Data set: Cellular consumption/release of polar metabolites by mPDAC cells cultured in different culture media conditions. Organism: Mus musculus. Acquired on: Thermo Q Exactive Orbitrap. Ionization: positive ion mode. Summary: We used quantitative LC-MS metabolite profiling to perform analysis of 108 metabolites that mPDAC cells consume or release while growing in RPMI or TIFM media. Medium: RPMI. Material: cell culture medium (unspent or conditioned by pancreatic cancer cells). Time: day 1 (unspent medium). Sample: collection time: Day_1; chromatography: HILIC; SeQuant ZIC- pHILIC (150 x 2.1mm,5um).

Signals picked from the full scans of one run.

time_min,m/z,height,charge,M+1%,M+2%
4.02,556.443,6.6e4,-,-,-
4.02,337.140,6.4e4,-,-,-
4.02,366.374,5.2e4,-,-,-
4.02,250.178,4.7e4,-,-,-
4.02,159.622,4.5e4,-,-,-
4.04,170.071,3.8e5,-,-,-
4.04,170.096,1.3e5,-,-,-
4.04,553.900,7.6e4,-,-,-
4.04,248.059,5.6e4,-,-,-
4.04,280.155,4.7e4,-,-,-
4.04,364.343,4.7e4,-,-,-
4.04,239.129,4.6e4,-,-,-
4.06,170.093,2.1e5,-,-,-
4.06,170.105,1.9e5,-,-,-
4.06,159.565,1.5e5,-,-,-
4.06,170.066,1.3e5,-,-,-
4.06,424.364,8.5e4,-,-,-
4.06,335.077,8.4e4,-,-,-
4.06,147.086,8.2e4,-,-,-
4.06,174.088,7.9e4,-,-,-
4.06,424.003,7.7e4,-,-,-
4.06,250.889,7.1e4,-,-,-
4.06,92.482,6.2e4,-,-,-
4.06,192.272,5.6e4,-,-,-
4.08,171.079,4.5e5,-,-,-
4.08,273.059,3.4e5,-,-,-
4.08,160.097,1.8e5,-,-,-
4.08,281.114,1.5e5,-,-,-
4.08,132.102,1.3e5,-,-,-
4.08,424.089,1.3e5,-,-,-
4.08,322.911,1.1e5,-,-,-
4.08,275.055,1.0e5,-,-,-
4.08,464.264,9.2e4,-,-,-
4.08,194.104,8.7e4,-,-,-
4.08,85.210,7.8e4,-,-,-
4.08,206.251,7.5e4,-,-,-
4.08,159.507,6.6e4,-,-,-
4.08,376.260,6.6e4,-,-,-
4.08,350.418,6.4e4,-,-,-
4.08,135.115,6.4e4,-,-,-
4.08,184.731,6.1e4,-,-,-
4.08,197.555,6.0e4,-,-,-
4.08,380.338,6.0e4,-,-,-
4.08,405.200,5.7e4,-,-,-
4.08,232.648,5.6e4,-,-,-
4.08,216.326,5.5e4,-,-,-
4.08,334.311,5.5e4,-,-,-
4.08,188.446,5.4e4,-,-,-
4.08,81.562,5.1e4,-,-,-
4.08,411.560,4.9e4,-,-,-
4.08,98.827,4.9e4,-,-,-
4.08,336.311,4.9e4,-,-,-
4.08,192.087,4.8e4,-,-,-
4.08,287.220,4.7e4,-,-,-
4.08,115.995,4.7e4,-,-,-
4.08,133.073,4.6e4,-,-,-
4.08,165.625,4.6e4,-,-,-
4.08,271.416,4.5e4,-,-,-
4.08,264.963,4.4e4,-,-,-
4.08,455.315,4.4e4,-,-,-
4.08,136.105,4.3e4,-,-,-
4.08,152.945,4.3e4,-,-,-
4.10,195.082,4.0e5,1,15,-
4.10,290.116,3.0e5,-,-,-
4.10,347.141,2.3e5,-,-,-
4.10,124.076,2.3e5,-,-,-
4.10,193.098,2.0e5,-,-,-
4.10,352.033,1.5e5,-,-,-
4.10,247.075,1.3e5,-,-,-
4.10,159.625,8.8e4,-,-,-
4.10,346.145,8.7e4,-,-,-
4.10,262.125,7.9e4,-,-,-
4.10,192.160,7.6e4,-,-,-
4.10,233.114,7.3e4,-,-,-
4.10,233.093,6.9e4,-,-,-
4.10,245.196,6.3e4,-,-,-
4.10,224.310,6.3e4,-,-,-
4.10,79.990,6.1e4,-,-,-
4.10,159.505,6.0e4,-,-,-
4.10,221.040,5.7e4,-,-,-
4.10,469.812,5.6e4,-,-,-
4.10,98.824,5.4e4,-,-,-
4.10,158.611,5.1e4,-,-,-
4.10,149.337,5.0e4,-,-,-
4.10,90.458,4.8e4,-,-,-
4.10,256.783,4.7e4,-,-,-
4.10,271.362,4.5e4,-,-,-
4.12,168.066,1.1e5,-,-,-
4.12,163.089,1.0e5,-,-,-
4.12,221.142,9.6e4,-,-,-
4.12,138.055,8.6e4,-,-,-
4.12,523.466,8.0e4,-,-,-
4.12,662.513,7.8e4,-,-,-
4.12,381.298,7.1e4,-,-,-
4.12,195.077,6.9e4,-,-,-
4.12,240.137,6.0e4,-,-,-
4.12,242.114,5.9e4,-,-,-
4.12,586.860,5.9e4,-,-,-
4.12,182.118,5.7e4,-,-,-
4.12,753.786,5.5e4,-,-,-
